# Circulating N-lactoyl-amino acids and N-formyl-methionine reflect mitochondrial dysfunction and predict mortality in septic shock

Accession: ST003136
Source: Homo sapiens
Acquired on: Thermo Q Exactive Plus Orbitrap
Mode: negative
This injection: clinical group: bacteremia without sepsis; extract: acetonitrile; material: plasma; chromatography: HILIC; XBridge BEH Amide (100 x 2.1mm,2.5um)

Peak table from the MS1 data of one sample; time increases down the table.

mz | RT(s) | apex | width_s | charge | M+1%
455.014 | 349 | 7.1e5 | 34 | - | -
727.019 | 349 | 5.1e5 | 14 | 2 | 53
686.018 | 349 | 4.2e5 | 8 | - | -
222.910 | 349 | 3.9e5 | 29 | - | -
113.993 | 349 | 3.6e5 | 31 | - | -
472.037 | 349 | 3.4e5 | 11 | - | -
128.005 | 349 | 2.9e5 | 36 | - | -
545.973 | 349 | 2.7e5 | 11 | - | -
345.027 | 349 | 2.2e5 | 13 | - | -
973.026 | 349 | 2.1e5 | 18 | - | -
79.450 | 349 | 1.9e5 | 16 | - | -
70.451 | 349 | 1.5e5 | 31 | - | -
70.340 | 350 | 7.9e5 | 21 | - | -
780.000 | 350 | 7.0e5 | 13 | - | -
768.020 | 350 | 6.0e5 | 11 | - | -
809.022 | 350 | 5.4e5 | 14 | - | -
534.017 | 350 | 5.0e5 | 18 | - | -
616.497 | 350 | 5.0e5 | 13 | - | -
944.005 | 350 | 3.9e5 | 9 | - | -
616.019 | 350 | 3.5e5 | 18 | - | -
619.020 | 350 | 3.1e5 | 33 | - | -
862.507 | 350 | 3.0e5 | 6 | - | -
897.508 | 350 | 2.9e5 | 33 | - | -
553.989 | 350 | 2.8e5 | 7 | - | -
768.522 | 350 | 2.4e5 | 7 | - | -
117.259 | 350 | 1.9e5 | 7 | - | -
125.993 | 350 | 1.7e5 | 9 | - | -
88.563 | 350 | 1.3e5 | 11 | - | -
483.133 | 351 | 7.7e5 | 5 | - | -
822.006 | 351 | 6.6e5 | 14 | - | -
423.112 | 351 | 5.4e5 | 5 | - | -
469.057 | 351 | 4.9e5 | 13 | - | -
533.992 | 351 | 4.7e5 | 8 | - | -
79.451 | 351 | 4.5e5 | 14 | - | -
135.030 | 351 | 4.4e5 | 6 | - | -
305.052 | 351 | 4.2e5 | 22 | - | -
305.203 | 351 | 4.0e5 | 16 | - | -
223.132 | 351 | 3.6e5 | 14 | - | -
891.025 | 351 | 3.3e5 | 16 | 2 | 80
821.505 | 351 | 3.1e5 | 7 | - | -
223.038 | 351 | 3.0e5 | 14 | - | -
387.284 | 351 | 2.5e5 | 14 | - | -
73.002 | 351 | 2.1e5 | 9 | - | -
701.023 | 351 | 2.1e5 | 7 | - | -
659.001 | 351 | 2.1e5 | 7 | - | -
809.523 | 351 | 2.0e5 | 13 | - | -
82.114 | 351 | 1.7e5 | 18 | - | -
91.051 | 352 | 6.5e5 | 13 | - | -
469.001 | 352 | 3.4e5 | 11 | - | -
429.023 | 352 | 3.0e5 | 23 | - | -
874.487 | 352 | 2.1e5 | 7 | - | -
371.014 | 352 | 1.8e5 | 10 | - | -
222.982 | 352 | 1.3e5 | 24 | - | -
223.029 | 353 | 7.7e5 | 16 | - | -
661.041 | 353 | 6.0e5 | 5 | - | -
833.485 | 353 | 1.9e5 | 9 | - | -
210.050 | 355 | 7.0e5 | 5 | - | -
577.059 | 355 | 7.0e5 | 5 | - | -
801.087 | 355 | 6.9e5 | 6 | - | -
883.089 | 355 | 2.9e5 | 5 | - | -
579.039 | 355 | 2.8e5 | 5 | - | -
799.047 | 355 | 2.7e5 | 18 | - | -
258.047 | 356 | 6.1e5 | 8 | - | -
400.071 | 356 | 3.7e5 | 7 | - | -
97.027 | 356 | 3.3e5 | 9 | - | -
176.044 | 356 | 3.1e5 | 7 | - | -
140.982 | 356 | 3.0e5 | 22 | - | -
318.068 | 357 | 6.6e5 | 8 | - | -
340.050 | 357 | 3.7e5 | 9 | - | -
920.046 | 357 | 3.4e5 | 13 | - | -
422.054 | 357 | 2.9e5 | 10 | - | -
87.009 | 357 | 1.8e5 | 16 | - | -
268.042 | 358 | 7.5e5 | 7 | - | -
141.031 | 358 | 6.5e5 | 22 | - | -
599.064 | 358 | 3.1e5 | 8 | - | -
172.033 | 358 | 2.3e5 | 5 | - | -
432.047 | 359 | 6.5e5 | 7 | - | -
140.994 | 359 | 6.4e5 | 10 | - | -
514.051 | 359 | 3.7e5 | 7 | - | -
596.054 | 359 | 3.2e5 | 5 | - | -
140.971 | 359 | 2.5e5 | 10 | - | -
295.052 | 360 | 5.2e5 | 5 | - | -
377.055 | 360 | 4.3e5 | 5 | - | -
459.059 | 360 | 1.9e5 | 5 | - | -
223.057 | 360 | 1.8e5 | 22 | - | -
114.020 | 360 | 1.6e5 | 9 | - | -
193.035 | 363 | 5.8e5 | 6 | - | -
275.038 | 363 | 2.9e5 | 6 | - | -
374.015 | 364 | 1.8e5 | 10 | - | -
332.034 | 365 | 8.0e5 | 5 | - | -
174.037 | 365 | 1.9e5 | 10 | - | -
228.049 | 366 | 8.6e5 | 5 | - | -
131.083 | 366 | 8.0e5 | 5 | - | -
414.037 | 366 | 5.5e5 | 5 | - | -
455.129 | 366 | 5.3e5 | 5 | - | -
338.095 | 366 | 5.2e5 | 5 | - | -
204.970 | 366 | 3.2e5 | 10 | - | -
496.040 | 366 | 2.6e5 | 5 | - | -
185.076 | 366 | 2.1e5 | 14 | - | -
512.987 | 366 | 1.8e5 | 8 | - | -
290.023 | 366 | 1.7e5 | 11 | - | -
578.043 | 366 | 1.6e5 | 5 | - | -
106.986 | 367 | 3.5e5 | 20 | - | -
420.098 | 367 | 3.3e5 | 5 | - | -
938.946 | 367 | 1.7e5 | 11 | - | -
450.980 | 368 | 8.2e5 | 24 | - | -
81.991 | 368 | 3.9e5 | 25 | - | -
884.957 | 368 | 3.6e5 | 11 | - | -
265.017 | 368 | 3.6e5 | 18 | - | -
565.969 | 368 | 3.6e5 | 14 | - | -
329.988 | 368 | 2.1e5 | 22 | - | -
87.045 | 368 | 1.5e5 | 18 | - | -
141.000 | 370 | 8.3e5 | 14 | - | -
598.955 | 370 | 3.4e5 | 18 | - | -
639.956 | 370 | 2.8e5 | 17 | - | -
879.546 | 370 | 2.2e5 | 7 | - | -
763.461 | 370 | 2.1e5 | 11 | - | -
412.992 | 370 | 2.0e5 | 11 | - | -
247.985 | 370 | 1.8e5 | 15 | - | -
71.158 | 370 | 1.1e5 | 15 | - | -
532.983 | 371 | 8.0e5 | 24 | - | -
141.040 | 371 | 7.3e5 | 10 | - | -
533.992 | 371 | 6.6e5 | 20 | 2 | 40
305.047 | 371 | 6.5e5 | 34 | - | -
688.974 | 371 | 5.8e5 | 8 | - | -
537.017 | 371 | 5.6e5 | 33 | - | -
885.964 | 371 | 5.0e5 | 10 | - | -
141.934 | 371 | 4.5e5 | 6 | - | -
920.045 | 371 | 4.0e5 | 7 | 2 | 64
821.505 | 371 | 3.8e5 | 9 | - | -
79.451 | 371 | 3.8e5 | 8 | - | -
592.028 | 371 | 2.9e5 | 23 | - | -
751.982 | 371 | 2.6e5 | 14 | - | -
699.001 | 371 | 2.4e5 | 16 | - | -
616.997 | 371 | 2.1e5 | 6 | - | -
803.961 | 372 | 5.0e5 | 15 | 2 | 56
469.057 | 372 | 4.9e5 | 14 | - | -
553.988 | 372 | 4.8e5 | 10 | 2 | 35
304.847 | 372 | 4.8e5 | 29 | - | -
97.027 | 372 | 3.8e5 | 10 | - | -
386.773 | 372 | 2.8e5 | 11 | - | -
126.006 | 372 | 2.0e5 | 34 | - | -
96.009 | 372 | 1.9e5 | 158 | - | -
328.000 | 372 | 1.8e5 | 23 | - | -
720.949 | 372 | 1.6e5 | 7 | - | -
727.020 | 373 | 8.4e5 | 5 | 2 | 47
594.990 | 373 | 4.9e5 | 14 | 2 | 61
647.972 | 373 | 4.9e5 | 10 | - | -
155.033 | 373 | 3.9e5 | 33 | - | -
967.967 | 373 | 3.1e5 | 10 | - | -
833.485 | 373 | 2.9e5 | 10 | - | -
966.959 | 373 | 2.4e5 | 10 | - | -
226.027 | 373 | 1.9e5 | 6 | - | -
73.002 | 373 | 1.9e5 | 15 | - | -
88.563 | 373 | 1.7e5 | 8 | - | -
70.340 | 374 | 8.7e5 | 7 | - | -
680.958 | 374 | 8.3e5 | 15 | - | -
778.992 | 374 | 8.0e5 | 16 | - | -
657.498 | 374 | 7.7e5 | 8 | - | -
809.022 | 374 | 7.4e5 | 5 | - | -
616.497 | 374 | 7.3e5 | 10 | - | -
862.003 | 374 | 6.9e5 | 7 | 2 | 70
768.021 | 374 | 6.7e5 | 6 | 2 | 46
635.992 | 374 | 6.2e5 | 13 | - | -
575.495 | 374 | 6.0e5 | 6 | - | -
873.984 | 374 | 5.6e5 | 10 | - | -
698.500 | 374 | 5.4e5 | 8 | - | -
739.502 | 374 | 5.1e5 | 7 | - | -
76.257 | 374 | 4.8e5 | 34 | - | -
860.995 | 374 | 4.5e5 | 13 | - | -
780.503 | 374 | 4.2e5 | 8 | - | -
347.020 | 374 | 4.1e5 | 24 | - | -
944.005 | 374 | 4.0e5 | 7 | - | -
850.023 | 374 | 3.7e5 | 10 | 2 | 79
673.027 | 374 | 3.6e5 | 9 | - | -
553.013 | 374 | 3.5e5 | 33 | - | -
73.002 | 374 | 3.3e5 | 9 | - | -
955.986 | 374 | 3.3e5 | 8 | - | -
903.507 | 374 | 3.3e5 | 5 | - | -
802.953 | 374 | 3.3e5 | 16 | - | -
96.759 | 374 | 3.2e5 | 33 | - | -
183.014 | 374 | 2.9e5 | 37 | - | -
729.975 | 374 | 2.9e5 | 9 | - | -
554.040 | 374 | 2.7e5 | 9 | - | -
181.014 | 374 | 2.3e5 | 24 | - | -
691.194 | 374 | 1.9e5 | 9 | - | -
91.225 | 374 | 1.4e5 | 5 | - | -
832.983 | 375 | 7.7e5 | 9 | - | -
721.959 | 375 | 6.3e5 | 11 | - | -
838.043 | 375 | 4.9e5 | 8 | - | -
368.977 | 375 | 4.9e5 | 22 | - | -
880.047 | 375 | 4.8e5 | 10 | 1 | 36
606.971 | 375 | 4.7e5 | 11 | - | -
545.973 | 375 | 4.6e5 | 14 | - | -
914.986 | 375 | 4.2e5 | 11 | - | -
100.010 | 375 | 4.1e5 | 33 | - | -
891.026 | 375 | 3.9e5 | 7 | - | -
108.007 | 375 | 3.0e5 | 8 | - | -
494.995 | 375 | 2.4e5 | 17 | - | -
950.928 | 375 | 2.1e5 | 16 | - | -
82.114 | 375 | 1.9e5 | 5 | - | -
413.170 | 376 | 5.5e5 | 6 | - | -
815.943 | 376 | 1.8e5 | 15 | - | -
663.047 | 378 | 7.6e5 | 3 | - | -
87.009 | 378 | 5.6e5 | 7 | - | -
71.014 | 378 | 1.8e5 | 45 | - | -
74.025 | 378 | 1.3e5 | 6 | - | -
166.984 | 379 | 4.5e5 | 5 | - | -
457.031 | 379 | 4.0e5 | 5 | - | -
395.056 | 379 | 3.8e5 | 5 | - | -
101.025 | 379 | 3.4e5 | 21 | - | -
335.536 | 379 | 2.5e5 | 3 | - | -
105.019 | 379 | 1.6e5 | 14 | - | -
221.067 | 379 | 1.6e5 | 16 | - | -
215.010 | 379 | 1.5e5 | 24 | - | -
605.005 | 379 | 1.5e5 | 7 | - | -
76.970 | 379 | 1.5e5 | 3 | - | -
227.005 | 379 | 1.3e5 | 5 | - | -
163.025 | 379 | 1.2e5 | 16 | - | -
109.041 | 379 | 1.1e5 | 22 | - | -
540.035 | 379 | 9.4e4 | 5 | - | -
502.043 | 379 | 7.9e4 | 5 | - | -
693.059 | 380 | 7.7e5 | 5 | - | -
147.030 | 380 | 5.4e5 | 11 | - | -
672.079 | 380 | 5.4e5 | 5 | - | -
85.005 | 380 | 4.2e5 | 32 | - | -
261.073 | 380 | 3.5e5 | 4 | - | -
347.003 | 380 | 3.4e5 | 16 | - | -
351.009 | 380 | 3.3e5 | 4 | - | -
132.030 | 380 | 3.0e5 | 8 | - | -
695.058 | 380 | 2.8e5 | 5 | - | -
117.017 | 380 | 2.6e5 | 7 | - | -
174.088 | 380 | 2.4e5 | 7 | - | -
431.023 | 380 | 2.4e5 | 6 | - | -
190.036 | 380 | 2.2e5 | 4 | - | -
166.015 | 380 | 2.2e5 | 4 | - | -
78.265 | 380 | 2.0e5 | 4 | - | -
348.999 | 380 | 1.6e5 | 8 | - | -
247.094 | 380 | 1.4e5 | 4 | - | -
115.004 | 380 | 1.2e5 | 7 | - | -
102.056 | 380 | 1.1e5 | 5 | - | -
440.999 | 380 | 9.9e4 | 5 | - | -
112.040 | 380 | 9.4e4 | 4 | - | -
164.011 | 380 | 9.3e4 | 4 | - | -
178.072 | 380 | 8.9e4 | 11 | - | -
113.036 | 380 | 8.0e4 | 22 | - | -
189.088 | 380 | 7.3e4 | 5 | - | -
316.115 | 380 | 7.2e4 | 7 | - | -
126.020 | 380 | 5.3e4 | 22 | - | -
175.072 | 380 | 5.2e4 | 7 | - | -
92.043 | 380 | 5.0e4 | 6 | - | -
152.046 | 381 | 7.3e4 | 13 | - | -
143.108 | 381 | 7.0e4 | 20 | - | -
101.011 | 381 | 6.4e4 | 12 | - | -
110.025 | 381 | 4.2e4 | 20 | - | -
129.019 | 382 | 5.0e5 | 24 | - | -
165.040 | 382 | 4.1e5 | 14 | - | -
91.030 | 382 | 2.1e5 | 14 | - | -
396.115 | 382 | 1.9e5 | 5 | - | -
155.046 | 382 | 1.8e5 | 12 | - | -
95.025 | 382 | 1.3e5 | 23 | - | -
445.093 | 382 | 9.8e4 | 7 | - | -
96.970 | 382 | 9.0e4 | 12 | - | -
112.986 | 382 | 8.0e4 | 23 | - | -
499.219 | 382 | 7.7e4 | 12 | - | -
169.081 | 382 | 7.1e4 | 7 | - | -
229.966 | 382 | 3.7e4 | 8 | - | -
94.030 | 382 | 3.0e4 | 18 | - | -
204.971 | 383 | 7.9e5 | 16 | - | -
286.974 | 383 | 5.5e5 | 15 | - | -
112.937 | 383 | 2.8e5 | 6 | - | -
270.943 | 383 | 2.3e5 | 11 | - | -
80.012 | 383 | 1.4e5 | 21 | - | -
162.960 | 383 | 1.1e5 | 11 | - | -
90.019 | 383 | 9.6e4 | 23 | - | -
191.056 | 383 | 9.3e4 | 13 | - | -
176.984 | 383 | 9.0e4 | 17 | - | -
123.902 | 383 | 5.4e4 | 17 | - | -
115.015 | 383 | 3.3e4 | 16 | - | -
352.946 | 385 | 2.2e5 | 11 | - | -
434.949 | 385 | 2.2e5 | 10 | - | -
144.976 | 385 | 1.6e5 | 21 | - | -
188.939 | 385 | 1.4e5 | 10 | - | -
310.935 | 385 | 1.2e5 | 11 | - | -
203.068 | 385 | 1.1e5 | 6 | - | -
540.913 | 385 | 9.7e4 | 9 | - | -
376.907 | 385 | 7.5e4 | 9 | - | -
114.936 | 385 | 6.3e4 | 18 | - | -
101.981 | 385 | 5.3e4 | 10 | - | -
638.947 | 385 | 5.0e4 | 7 | - | -
185.057 | 385 | 4.5e4 | 7 | - | -
728.881 | 385 | 4.0e4 | 7 | - | -
138.999 | 385 | 3.7e4 | 10 | - | -
680.958 | 385 | 3.1e4 | 7 | - | -
384.951 | 385 | 2.5e4 | 6 | - | -
233.078 | 386 | 8.1e5 | 6 | 1 | 10
215.067 | 386 | 6.1e5 | 6 | 1 | 9
255.060 | 386 | 3.2e5 | 7 | - | -
255.048 | 386 | 1.9e5 | 7 | - | -
112.052 | 386 | 1.3e5 | 162 | - | -
277.042 | 386 | 1.2e5 | 6 | - | -
288.998 | 386 | 5.9e4 | 9 | - | -
359.045 | 386 | 5.4e4 | 7 | - | -
302.948 | 386 | 3.8e4 | 7 | - | -
580.905 | 386 | 3.8e4 | 6 | - | -
495.174 | 386 | 3.1e4 | 9 | - | -
110.036 | 386 | 3.0e4 | 15 | - | -
528.933 | 386 | 2.9e4 | 7 | - | -
604.867 | 386 | 2.8e4 | 5 | - | -
138.020 | 386 | 2.6e4 | 15 | - | -
92.035 | 387 | 8.8e5 | 55 | - | -
353.149 | 387 | 7.9e5 | 14 | - | -
105.038 | 387 | 3.1e5 | 13 | - | -
229.093 | 387 | 2.7e5 | 12 | - | -
416.145 | 387 | 2.6e5 | 7 | - | -
508.219 | 387 | 1.7e5 | 11 | - | -
516.952 | 387 | 1.7e5 | 13 | - | -
285.989 | 387 | 1.5e5 | 10 | - | -
118.041 | 387 | 1.5e5 | 22 | - | -
435.152 | 387 | 1.5e5 | 10 | - | -
182.989 | 387 | 1.4e5 | 13 | - | -
389.126 | 387 | 1.3e5 | 12 | - | -
352.146 | 387 | 1.1e5 | 11 | - | -
335.139 | 387 | 1.0e5 | 9 | - | -
474.941 | 387 | 8.9e4 | 9 | - | -
556.944 | 387 | 7.9e4 | 9 | - | -
123.048 | 387 | 7.6e4 | 11 | - | -
622.916 | 387 | 7.1e4 | 7 | - | -
149.055 | 387 | 6.8e4 | 14 | - | -
391.123 | 387 | 5.7e4 | 10 | - | -
171.041 | 387 | 5.6e4 | 9 | - | -
134.047 | 387 | 4.3e4 | 17 | - | -
157.994 | 387 | 4.0e4 | 17 | - | -
184.073 | 387 | 4.0e4 | 6 | - | -
242.985 | 387 | 3.1e4 | 18 | - | -
171.020 | 387 | 2.9e4 | 14 | - | -
294.903 | 387 | 2.8e4 | 6 | - | -
135.971 | 387 | 2.8e4 | 14 | - | -
286.917 | 387 | 2.7e4 | 6 | - | -
185.076 | 388 | 4.7e5 | 11 | - | -
392.938 | 388 | 1.2e5 | 10 | - | -
598.955 | 388 | 8.1e4 | 9 | - | -
458.910 | 388 | 7.1e4 | 9 | - | -
99.010 | 388 | 6.1e4 | 12 | - | -
228.932 | 388 | 5.8e4 | 15 | - | -
122.968 | 388 | 4.5e4 | 12 | - | -
415.142 | 388 | 3.6e4 | 5 | - | -
311.097 | 388 | 2.9e4 | 6 | - | -
291.122 | 388 | 2.5e4 | 5 | - | -
172.958 | 389 | 8.7e5 | 10 | - | -
93.010 | 389 | 1.3e5 | 22 | - | -
365.988 | 389 | 6.2e4 | 6 | - | -
244.113 | 389 | 3.4e4 | 18 | - | -
166.062 | 389 | 3.3e4 | 16 | - | -
107.025 | 389 | 2.8e4 | 17 | - | -
116.929 | 391 | 6.2e5 | 17 | - | -
274.105 | 391 | 5.0e5 | 6 | - | -
344.006 | 391 | 3.5e5 | 7 | - | -
318.020 | 391 | 1.3e5 | 5 | - | -
94.005 | 391 | 3.3e4 | 18 | - | -
343.995 | 392 | 6.1e5 | 6 | - | -
282.948 | 392 | 4.6e5 | 9 | - | -
112.937 | 392 | 4.2e5 | 6 | - | -
190.036 | 392 | 3.1e5 | 5 | - | -
240.938 | 392 | 3.0e5 | 9 | - | -
322.941 | 392 | 2.0e5 | 9 | - | -
166.015 | 392 | 2.0e5 | 6 | - | -
306.910 | 392 | 1.4e5 | 9 | - | -
388.913 | 392 | 1.1e5 | 9 | - | -
240.871 | 392 | 1.0e5 | 9 | - | -
364.951 | 392 | 9.6e4 | 7 | - | -
433.002 | 392 | 8.0e4 | 5 | - | -
454.985 | 392 | 7.1e4 | 6 | - | -
141.035 | 392 | 6.5e4 | 6 | - | -
236.078 | 392 | 5.7e4 | 9 | - | -
448.841 | 392 | 5.6e4 | 6 | - | -
234.872 | 392 | 5.6e4 | 9 | - | -
158.935 | 392 | 4.4e4 | 6 | - | -
242.873 | 392 | 4.2e4 | 7 | - | -
143.071 | 392 | 3.6e4 | 16 | - | -
192.911 | 392 | 3.4e4 | 12 | - | -
156.005 | 392 | 3.0e4 | 15 | - | -
118.005 | 392 | 2.6e4 | 16 | - | -
88.988 | 393 | 7.1e5 | 5 | - | -
238.891 | 393 | 6.8e5 | 5 | - | -
260.873 | 393 | 6.6e5 | 5 | - | -
97.960 | 393 | 5.4e5 | 5 | - | -
173.009 | 393 | 5.4e5 | 7 | - | -
336.859 | 393 | 3.5e5 | 5 | - | -
402.805 | 393 | 3.2e5 | 5 | - | -
342.876 | 393 | 3.0e5 | 6 | - | -
358.841 | 393 | 2.5e5 | 5 | - | -
91.030 | 393 | 2.4e5 | 25 | - | -
380.823 | 393 | 2.2e5 | 5 | - | -
120.938 | 393 | 1.9e5 | 5 | - | -
142.051 | 393 | 1.8e5 | 5 | - | -
484.808 | 393 | 1.7e5 | 5 | - | -
411.020 | 393 | 1.6e5 | 5 | - | -
143.915 | 393 | 1.2e5 | 11 | - | -
136.953 | 393 | 1.2e5 | 5 | - | -
